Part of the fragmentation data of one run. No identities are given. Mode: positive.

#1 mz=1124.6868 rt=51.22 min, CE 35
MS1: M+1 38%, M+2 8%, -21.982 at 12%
strong (>30%): 1066.6553 1065.6627
medium (5-30%): 1106.6628 1105.6643 995.7200
weak (<5%): 1096.6405 1038.6719 994.7490

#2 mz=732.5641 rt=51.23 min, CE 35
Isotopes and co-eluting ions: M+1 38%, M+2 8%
strong (>30%): 570.3420
medium (5-30%): 620.3745 552.5898
weak (<5%): 612.3084

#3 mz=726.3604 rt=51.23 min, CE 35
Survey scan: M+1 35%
strong (>30%): 613.4757
medium (5-30%): 708.8961 708.1307 707.0574 670.1158 644.3469 623.2801 614.5402 612.4852 609.4385 509.3190 497.4372 486.0319 421.1521 341.3718 337.3063 336.1754 329.1597

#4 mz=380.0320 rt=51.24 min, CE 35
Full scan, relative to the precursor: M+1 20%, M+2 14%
strong (>30%): 311.9371

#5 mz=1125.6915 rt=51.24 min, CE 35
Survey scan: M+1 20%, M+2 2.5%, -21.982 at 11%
strong (>30%): 1067.6459 1066.6328
medium (5-30%): 1107.7152 1106.7224 996.6139
weak (<5%): 1097.8065 1039.6516 995.6472

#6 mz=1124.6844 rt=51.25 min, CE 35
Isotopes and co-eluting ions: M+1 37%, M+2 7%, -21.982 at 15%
strong (>30%): 1066.6479 1065.6458
medium (5-30%): 1106.6151 1105.6426 995.7158 994.6008
weak (<5%): 1096.6089 1095.5950 1038.7188 1037.6555 864.4791 863.5055

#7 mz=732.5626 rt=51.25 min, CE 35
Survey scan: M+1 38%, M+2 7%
strong (>30%): 570.3506
medium (5-30%): 620.4730 552.4593

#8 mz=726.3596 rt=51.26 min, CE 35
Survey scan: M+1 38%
strong (>30%): 707.2054 613.4360
medium (5-30%): 708.3305 698.5623 627.5849 612.6076 611.8340 546.4211 525.3481 524.4717 515.0944 509.2339 497.1880 488.5717 471.1622 462.1945 392.9963 237.1558

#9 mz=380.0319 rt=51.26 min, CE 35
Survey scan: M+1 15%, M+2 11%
strong (>30%): 311.9133

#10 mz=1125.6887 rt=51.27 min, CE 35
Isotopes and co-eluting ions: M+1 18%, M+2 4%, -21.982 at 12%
strong (>30%): 1067.6935 1066.8351
medium (5-30%): 1107.8060 1106.8350 1066.0847 996.5911 995.6140
weak (<5%): 1097.6670 1039.7449 1038.6281 865.4227

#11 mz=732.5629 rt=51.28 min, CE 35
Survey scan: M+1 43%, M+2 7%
strong (>30%): 570.3690
medium (5-30%): 620.5370 552.5814
weak (<5%): 714.3843

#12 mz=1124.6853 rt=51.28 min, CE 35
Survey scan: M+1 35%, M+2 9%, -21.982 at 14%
strong (>30%): 1066.6372 1065.6835
medium (5-30%): 1106.6586 1105.6975 995.7131 994.5991
weak (<5%): 1096.6079 1095.6337 1038.6281 1037.6931 863.4902

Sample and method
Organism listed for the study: Brassica oleracea var. capitata
MS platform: LTQ-FT (Thermo Fisher Scientific)
Sample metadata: tissue: leaf; organism: Brassica oleracea var. capitata; cultivar: Kanroku
Data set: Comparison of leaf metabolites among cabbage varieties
